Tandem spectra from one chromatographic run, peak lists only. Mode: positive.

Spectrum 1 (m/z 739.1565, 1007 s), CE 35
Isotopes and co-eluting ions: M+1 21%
#mz	INTENSITY (%)
604.8356	100
530.9828	92
709.9963	75
640.7403	72
584.9498	63
692.3932	57
507.4740	56
306.8946	47
441.0459	26
459.2213	22

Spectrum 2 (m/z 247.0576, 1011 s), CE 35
#mz	INTENSITY (%)
229.0458	100
201.0761	53
205.0479	11
232.0867	11
219.1349	8
86.0784	8
187.1460	8
228.0051	7
210.9774	6
185.0135	5
203.2333	5
175.0309	4
218.0971	4

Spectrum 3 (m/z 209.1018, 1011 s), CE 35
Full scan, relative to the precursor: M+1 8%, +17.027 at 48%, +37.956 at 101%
#mz	INTENSITY (%)
163.0134	100
191.0294	39
168.0250	16
181.0313	12
167.1785	10
148.9830	7
144.9415	7

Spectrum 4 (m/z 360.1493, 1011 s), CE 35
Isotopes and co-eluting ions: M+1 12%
#mz	INTENSITY (%)
324.8452	100
342.8353	68
341.9974	18
288.9667	18
324.0959	14
307.1046	10
198.0831	6
259.1172	5
163.0298	5
180.1062	5
271.0157	4

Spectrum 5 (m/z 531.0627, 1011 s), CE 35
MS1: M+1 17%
#mz	INTENSITY (%)
397.0323	100
306.9685	11
369.0560	9
277.0336	9
336.9437	5

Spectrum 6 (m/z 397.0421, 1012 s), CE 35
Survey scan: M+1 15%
#mz	INTENSITY (%)
307.0437	100
379.0212	92
262.9599	74
335.0592	70
351.0152	60
249.0088	56
260.9727	55
280.9188	50
309.0832	11
273.0280	11
361.0636	9
289.1292	7
332.9885	4
277.0665	4

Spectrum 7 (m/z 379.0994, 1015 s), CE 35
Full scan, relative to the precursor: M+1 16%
#mz	INTENSITY (%)
360.9849	100
316.9223	43
181.0338	36
290.1011	24
263.0206	24
319.0522	18
277.0086	17
288.1256	15
289.1275	14
360.0441	11
182.1913	11
313.0432	10
205.1847	10
333.1721	10
307.0881	10
303.1758	9
245.1420	9
168.9521	9
258.9993	8
272.8736	7
163.0071	7
315.2172	6
247.1535	6
225.0224	6
276.1153	5
131.0325	5
230.9918	5
304.7297	5

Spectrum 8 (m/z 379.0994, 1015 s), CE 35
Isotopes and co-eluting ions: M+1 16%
#mz	INTENSITY (%)
362.9831	100
219.0593	30
201.0550	30
291.0009	23
319.1453	22
344.9946	14
247.1310	11
336.9163	9
334.9761	7
274.8639	6
320.8662	6
372.0082	6
243.2090	5
264.9669	4

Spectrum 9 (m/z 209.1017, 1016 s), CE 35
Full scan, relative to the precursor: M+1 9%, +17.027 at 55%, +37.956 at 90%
#mz	INTENSITY (%)
162.8386	100
191.0014	32
167.9793	14
181.0547	9
145.0815	7
166.9628	6
165.0767	6

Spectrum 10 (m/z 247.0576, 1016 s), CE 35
#mz	INTENSITY (%)
229.0368	100
200.9140	45
231.9755	17
187.0741	12
205.2007	9
156.0588	7
174.9811	7
173.1462	6
162.9542	6
217.0228	4

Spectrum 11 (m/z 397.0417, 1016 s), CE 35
#mz	INTENSITY (%)
306.8719	100
379.0556	80
335.0047	64
262.9404	56
350.9588	49
248.9164	48
260.9587	47
280.8947	41
308.9671	10
289.0505	9
272.9549	9
361.0605	6
333.0556	5

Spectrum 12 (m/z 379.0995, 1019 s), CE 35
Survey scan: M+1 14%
#mz	INTENSITY (%)
361.1069	100
288.7009	92
333.0711	65
360.1232	49
247.0002	35
231.0146	22
343.0748	20
280.9567	18
363.3361	17
317.1359	17
301.2672	15
313.1358	15
209.2472	15
314.8801	14
335.1666	14
346.0436	13
235.1163	12
275.8949	12
216.0867	12
129.9117	11
337.1313	11
131.0099	10
321.3760	9
290.9995	9
156.9835	9
344.3365	8
252.0398	8
274.7441	7
356.9570	7
332.0914	7
168.9210	7
355.7299	6
163.0603	6
262.8015	6
256.2188	6
282.0362	5

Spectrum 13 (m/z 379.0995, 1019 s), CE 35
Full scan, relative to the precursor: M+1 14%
#mz	INTENSITY (%)
363.1144	100
201.0244	29
319.1611	20
345.0419	19
218.9774	16
246.9907	13
291.1660	9
337.1458	8
275.1027	6
264.9310	4
321.0680	4

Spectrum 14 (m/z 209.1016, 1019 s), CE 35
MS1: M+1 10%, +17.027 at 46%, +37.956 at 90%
#mz	INTENSITY (%)
162.9328	100
191.0510	33
144.9872	9
167.9600	8
180.9704	7
167.0439	6
149.1113	5
177.0984	4

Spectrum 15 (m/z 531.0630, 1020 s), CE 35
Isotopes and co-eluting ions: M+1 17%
#mz	INTENSITY (%)
397.0479	100
277.0814	11
368.9489	10
306.9407	10
336.9457	5

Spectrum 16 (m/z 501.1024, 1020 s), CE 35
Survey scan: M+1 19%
#mz	INTENSITY (%)
367.1088	100
293.0552	69
321.0554	10
482.5614	8
397.0117	7
247.1034	6
309.0776	6
429.0091	5
483.4619	4
365.1095	4
307.0175	4

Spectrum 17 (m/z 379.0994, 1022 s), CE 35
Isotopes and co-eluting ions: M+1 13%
#mz	INTENSITY (%)
361.1929	100
180.9685	54
288.9292	27
276.9565	27
242.8328	21
247.1302	21
332.9626	19
245.0544	19
297.2672	17
258.9394	16
307.1966	15
334.3185	15
313.3007	12
336.1160	11
231.1379	11
343.0046	11
329.9454	11
274.7120	10
201.1190	10
292.8666	8
323.0215	7
301.0580	6
316.2556	6
331.2186	6
337.3332	6
216.9504	6
280.9985	6
273.0714	5
199.2219	5
291.0548	5

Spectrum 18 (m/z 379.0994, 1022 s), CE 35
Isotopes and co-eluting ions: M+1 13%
#mz	INTENSITY (%)
363.0320	100
201.0742	26
219.0666	21
318.9682	19
345.0390	15
247.1195	12
291.0058	11
275.0414	7
334.9522	5
129.9812	4

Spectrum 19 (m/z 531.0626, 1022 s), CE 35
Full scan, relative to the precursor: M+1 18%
#mz	INTENSITY (%)
396.9916	100
306.9313	12
277.0079	12
369.0436	10
336.8995	5

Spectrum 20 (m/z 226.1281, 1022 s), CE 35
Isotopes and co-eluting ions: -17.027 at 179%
#mz	INTENSITY (%)
208.9185	100
208.2491	47
162.8275	14
180.0620	6

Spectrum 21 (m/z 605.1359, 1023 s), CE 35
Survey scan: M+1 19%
#mz	INTENSITY (%)
397.1204	100

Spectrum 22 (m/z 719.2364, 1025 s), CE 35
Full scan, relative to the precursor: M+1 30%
#mz	INTENSITY (%)
585.0333	100
614.9015	72
621.0910	56
701.5649	41
699.2211	32
628.9086	29
583.7143	26
511.3323	22
527.2744	18
557.1214	17
587.2881	15
695.5357	15
520.8583	14
691.0084	13
675.1938	7
499.2982	6

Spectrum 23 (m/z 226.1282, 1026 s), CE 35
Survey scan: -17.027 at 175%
#mz	INTENSITY (%)
208.8666	100
208.1806	33
162.8638	12
180.0177	5
191.0027	4

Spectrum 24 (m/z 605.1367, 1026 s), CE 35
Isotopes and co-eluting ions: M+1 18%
#mz	INTENSITY (%)
397.1201	100

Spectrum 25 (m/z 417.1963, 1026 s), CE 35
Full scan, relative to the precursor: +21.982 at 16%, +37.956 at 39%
#mz	INTENSITY (%)
370.6822	100
400.2537	57
302.2733	55
344.8629	47
243.1682	45
369.4371	43
356.0410	32
399.1979	32
282.9362	27
327.0773	27
341.1853	24
271.1074	20
225.1088	20
381.4488	19
227.2454	18
398.1840	17
329.2012	17
326.2506	15
324.3079	15
336.9582	13
237.1917	12
281.1389	12
354.8410	11
309.0069	11
397.1444	9
287.3449	9
347.2684	8
325.0137	8
294.8031	8
362.1230	7
145.0620	7
164.9961	6
365.8376	5
199.0789	5
247.2556	4
312.8282	4

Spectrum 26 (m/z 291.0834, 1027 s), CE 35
#mz	INTENSITY (%)
273.0849	100
229.0849	25
245.1013	18
175.0553	7
246.8988	7
272.0313	5
255.1469	5
201.0588	5
231.2865	4
249.1936	4
248.2612	4

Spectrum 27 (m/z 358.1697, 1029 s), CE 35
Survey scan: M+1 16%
#mz	INTENSITY (%)
295.0706	100
340.9034	46
258.7552	33
294.3481	22
340.2886	18
208.8092	14
258.0125	8

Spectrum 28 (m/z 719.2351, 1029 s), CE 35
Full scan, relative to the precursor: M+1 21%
#mz	INTENSITY (%)
556.9722	100
585.1988	88
393.1671	69
553.0030	65
347.2639	58
531.1046	44
389.4621	38
479.1480	28
525.4786	28
587.3766	19
515.5464	12

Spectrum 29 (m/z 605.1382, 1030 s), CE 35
#mz	INTENSITY (%)
397.0941	100

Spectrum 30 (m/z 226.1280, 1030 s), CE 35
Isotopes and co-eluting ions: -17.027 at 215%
#mz	INTENSITY (%)
208.9642	100
208.1639	31
162.9420	13
180.0367	6
190.9892	4

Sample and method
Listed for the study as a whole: Petroselinum crispum, blank sample
Acquired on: LTQ-FT (Thermo Fisher Scientific)
Run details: cultivar: Paramount; tissue: shoot; treatment: cultivation shelf grown; organism: Petroselinum crispum
Project: LC-MS analysis of parsley
Accession: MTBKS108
